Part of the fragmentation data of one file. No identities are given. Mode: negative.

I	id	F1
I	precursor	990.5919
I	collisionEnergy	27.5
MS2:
78.9590 : 100
96.9696 : 6
152.9958 : 20
171.0063 : 22
476.2781 : 90
477.2813 : 4

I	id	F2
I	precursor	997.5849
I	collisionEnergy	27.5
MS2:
78.9591 : 24
152.9958 : 37
171.0066 : 7
245.0430 : 22
253.2173 : 12
481.2570 : 100
482.2607 : 5

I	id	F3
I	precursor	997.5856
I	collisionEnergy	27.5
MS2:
78.9590 : 26
152.9957 : 39
171.0062 : 9
245.0428 : 43
253.2170 : 18
481.2566 : 100
482.2606 : 4

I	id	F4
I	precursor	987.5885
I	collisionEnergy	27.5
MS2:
195.1389 : 9
277.2169 : 3
293.2122 : 7
311.2225 : 100
312.2260 : 4
397.1346 : 6

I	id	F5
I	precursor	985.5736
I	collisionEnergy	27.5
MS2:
71.0138 : 4
89.0244 : 4
101.0245 : 3
247.2067 : 4
277.2173 : 10
291.1967 : 21
309.2070 : 100
310.2102 : 4
397.1349 : 18
415.1458 : 5

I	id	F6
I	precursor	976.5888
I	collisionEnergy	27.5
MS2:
78.9590 : 27
152.9958 : 38
171.0063 : 10
245.0429 : 45
253.2171 : 20
481.2567 : 100
482.2604 : 6

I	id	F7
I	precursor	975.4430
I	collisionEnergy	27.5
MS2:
71.0137 : 4
101.0245 : 4
119.0502 : 92
145.0294 : 9
163.0400 : 100
165.1283 : 7
183.1389 : 70
191.0559 : 4
227.1286 : 6
253.0923 : 5
325.0926 : 24
349.1659 : 7
463.2183 : 92
464.2212 : 5
511.2182 : 25

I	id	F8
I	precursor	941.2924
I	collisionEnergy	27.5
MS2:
133.0295 : 4
285.0402 : 100
286.0435 : 5
461.0721 : 61
462.0757 : 4

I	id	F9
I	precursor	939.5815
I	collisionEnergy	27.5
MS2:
78.9590 : 5
110.9854 : 3
185.0220 : 4
279.2326 : 100
280.2363 : 5
447.2514 : 52
448.2559 : 3

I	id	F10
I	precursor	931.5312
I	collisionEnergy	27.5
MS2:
78.9590 : 8
152.9957 : 15
255.2327 : 100
256.2363 : 4
483.2724 : 85
484.2753 : 6

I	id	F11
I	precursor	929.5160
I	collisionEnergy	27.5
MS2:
78.9590 : 22
152.9957 : 37
171.0062 : 5
245.0428 : 22
253.2170 : 10
481.2569 : 100
482.2598 : 6

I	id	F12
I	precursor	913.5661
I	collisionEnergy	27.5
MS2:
78.9590 : 24
110.9853 : 46
152.9957 : 4
185.0219 : 100
253.2171 : 29
421.2359 : 41

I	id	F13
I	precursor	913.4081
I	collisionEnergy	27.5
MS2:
133.0294 : 4
151.0035 : 3
285.0402 : 100
286.0437 : 4
461.0721 : 60
462.0761 : 4

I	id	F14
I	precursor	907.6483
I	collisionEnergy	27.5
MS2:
211.1338 : 8
229.1442 : 100
230.1477 : 3
677.4964 : 35
678.5005 : 4

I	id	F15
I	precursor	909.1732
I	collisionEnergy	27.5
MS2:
133.0296 : 7
284.0326 : 3
285.0404 : 100
286.0439 : 7
297.0402 : 6
299.0561 : 6
327.0508 : 30
357.0618 : 8
447.0930 : 25
461.0726 : 64
462.0765 : 6

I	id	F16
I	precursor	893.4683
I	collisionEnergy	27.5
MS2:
71.0137 : 4
78.9859 : 3
79.9572 : 6
80.9651 : 39
94.9808 : 10
122.9759 : 3
148.9915 : 4
152.9862 : 5
164.9861 : 8
225.0071 : 13
299.0434 : 4
577.2681 : 100
578.2711 : 11

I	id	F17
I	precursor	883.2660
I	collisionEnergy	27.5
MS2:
67.0189 : 4
71.0138 : 3
93.0346 : 22
111.0452 : 4
137.0243 : 3
155.0350 : 3
173.0454 : 100
219.1389 : 4
263.1285 : 7
269.0453 : 11
437.1820 : 40
438.1859 : 3
445.0773 : 3

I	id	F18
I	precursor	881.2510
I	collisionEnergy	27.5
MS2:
85.0278 : 5
93.0328 : 26
93.0393 : 5
111.0432 : 6
117.0326 : 6
134.0352 : 5
155.0328 : 7
159.0449 : 5
173.0455 : 80
174.0683 : 6
175.0761 : 5
187.0764 : 27
191.0561 : 76
202.0632 : 11
203.1079 : 7
213.0920 : 11
215.0711 : 8
231.1025 : 26
257.0821 : 16
275.0924 : 79
283.0612 : 42
311.0560 : 74
312.0591 : 6
341.0667 : 7
431.0977 : 98
432.1013 : 9
449.1453 : 100
450.1484 : 10

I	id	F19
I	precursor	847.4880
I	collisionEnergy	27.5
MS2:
71.0138 : 9
78.9859 : 8
79.9574 : 17
80.9652 : 87
85.0294 : 3
87.0087 : 3
94.9809 : 17
101.0246 : 3
106.9809 : 3
122.9758 : 5
125.0245 : 4
134.9758 : 6
148.9913 : 7
152.9864 : 7
164.9862 : 13
206.9965 : 3
225.0073 : 21
847.4871 : 100

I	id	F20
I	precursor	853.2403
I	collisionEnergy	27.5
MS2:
93.0345 : 4
119.0502 : 56
163.0400 : 100
164.0433 : 5
173.0454 : 5
191.0560 : 34
337.0925 : 54
338.0964 : 4

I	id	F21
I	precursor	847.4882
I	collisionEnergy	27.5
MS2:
71.0138 : 8
78.9859 : 7
79.9574 : 16
80.9652 : 85
85.0294 : 3
87.0087 : 3
94.9808 : 18
106.9807 : 4
122.9758 : 4
125.0243 : 3
134.9758 : 6
148.9915 : 7
152.9863 : 7
164.9864 : 13
206.9970 : 3
225.0072 : 21
847.4869 : 100

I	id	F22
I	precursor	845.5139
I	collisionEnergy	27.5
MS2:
61.9883 : 100
782.5184 : 5

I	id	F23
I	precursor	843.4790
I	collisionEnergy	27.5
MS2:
69.8957 : 4
78.9590 : 41
110.9853 : 59
152.9957 : 6
167.0115 : 11
185.0219 : 100
253.2171 : 28
421.2359 : 88
422.2381 : 8

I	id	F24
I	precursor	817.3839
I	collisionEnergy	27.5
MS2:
59.0138 : 100
61.9883 : 11
71.0140 : 3
141.0171 : 53
277.2170 : 5
359.2204 : 4
397.1346 : 10
419.1159 : 3
437.1295 : 4

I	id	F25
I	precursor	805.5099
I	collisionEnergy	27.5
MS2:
71.0502 : 8
111.0815 : 4
277.2171 : 6
291.1963 : 100
292.1996 : 9

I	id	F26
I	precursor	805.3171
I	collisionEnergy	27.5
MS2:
79.9573 : 4
96.9601 : 100

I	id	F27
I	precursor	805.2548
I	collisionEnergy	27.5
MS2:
93.0345 : 5
111.0450 : 5
137.0970 : 6
155.0349 : 4
155.1077 : 100
156.1113 : 4
173.0454 : 14
191.0560 : 12
199.0974 : 52
283.0608 : 4
285.0402 : 6
311.0562 : 7
373.1497 : 87
374.1529 : 8
431.0977 : 5
461.0723 : 4

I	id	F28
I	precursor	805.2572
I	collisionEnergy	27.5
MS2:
59.0138 : 6
79.9574 : 3
93.0346 : 4
96.9601 : 64
121.0296 : 71
132.0581 : 16
135.0452 : 23
164.0480 : 14
173.0454 : 6
187.1128 : 100
188.1162 : 6
191.0564 : 6
309.1495 : 42
310.1533 : 3
453.1930 : 5
471.2013 : 4
513.2127 : 32
514.2138 : 4
555.2226 : 4

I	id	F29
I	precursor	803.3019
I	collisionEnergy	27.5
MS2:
79.9574 : 4
96.9601 : 100

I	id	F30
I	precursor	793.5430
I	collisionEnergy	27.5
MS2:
61.9883 : 100

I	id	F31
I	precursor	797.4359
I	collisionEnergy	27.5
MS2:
71.0138 : 10
78.9859 : 8
79.9573 : 16
80.9652 : 95
85.0295 : 3
87.0086 : 4
94.9809 : 21
101.0244 : 3
106.9809 : 4
122.9756 : 4
125.0247 : 4
134.9758 : 7
148.9913 : 8
152.9863 : 7
164.9862 : 14
206.9964 : 3
225.0072 : 26
541.1960 : 3
797.4356 : 100

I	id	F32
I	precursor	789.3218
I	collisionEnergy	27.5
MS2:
79.9574 : 4
96.9601 : 100

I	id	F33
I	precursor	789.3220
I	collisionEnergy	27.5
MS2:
79.9574 : 4
96.9601 : 100
211.1338 : 6

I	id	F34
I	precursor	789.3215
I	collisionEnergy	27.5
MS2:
79.9573 : 4
96.9601 : 100

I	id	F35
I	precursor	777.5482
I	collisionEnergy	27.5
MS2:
61.9883 : 100

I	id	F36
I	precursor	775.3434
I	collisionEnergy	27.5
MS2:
79.9573 : 4
96.9601 : 100

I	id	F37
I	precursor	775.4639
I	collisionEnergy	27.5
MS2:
79.9573 : 3
96.9601 : 100

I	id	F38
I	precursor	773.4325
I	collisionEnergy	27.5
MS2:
61.9883 : 4
96.9600 : 4
133.0297 : 3
135.0453 : 5
161.0244 : 20
165.1284 : 20
183.1389 : 90
184.1423 : 5
191.0560 : 3
209.1183 : 5
227.1287 : 100
228.1322 : 5
449.2541 : 15
611.3077 : 9

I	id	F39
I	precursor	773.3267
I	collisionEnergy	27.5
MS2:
79.9573 : 3
96.9601 : 100

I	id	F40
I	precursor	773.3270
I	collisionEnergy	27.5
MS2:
79.9574 : 4
96.9601 : 100

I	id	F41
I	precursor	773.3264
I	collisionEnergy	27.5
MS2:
79.9573 : 3
96.9601 : 100

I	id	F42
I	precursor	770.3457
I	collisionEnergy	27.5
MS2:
61.9883 : 100

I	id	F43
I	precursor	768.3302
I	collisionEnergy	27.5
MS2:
61.9883 : 100

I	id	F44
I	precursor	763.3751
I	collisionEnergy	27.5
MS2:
87.0088 : 100
88.0041 : 3

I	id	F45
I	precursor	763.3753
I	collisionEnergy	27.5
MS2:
87.0088 : 100
88.0041 : 3

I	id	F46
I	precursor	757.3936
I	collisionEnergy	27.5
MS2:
61.9882 : 89
78.9591 : 77
117.0347 : 27
225.1114 : 53
230.2315 : 36
334.7058 : 31
369.9476 : 34
721.4293 : 57
757.3974 : 100

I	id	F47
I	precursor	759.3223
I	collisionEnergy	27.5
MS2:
82.9542 : 100
84.0091 : 5
397.1349 : 4

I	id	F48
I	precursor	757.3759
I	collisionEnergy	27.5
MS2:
58.0297 : 9
70.0297 : 5
72.0090 : 3
96.9601 : 6
147.0451 : 20
164.0715 : 54
206.0820 : 100
207.0854 : 7

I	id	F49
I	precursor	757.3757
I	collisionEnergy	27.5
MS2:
58.0297 : 9
70.0297 : 5
147.0452 : 21
164.0715 : 56
206.0820 : 100
207.0854 : 5

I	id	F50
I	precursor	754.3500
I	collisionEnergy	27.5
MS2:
61.9883 : 100

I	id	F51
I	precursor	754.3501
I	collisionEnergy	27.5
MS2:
61.9883 : 100

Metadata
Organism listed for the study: Broussonetia papyrifera
Instrument: Q Exactive
Title: Reference metabolome of Broussonetia papyrifera, several tissues, redundant spectra removed
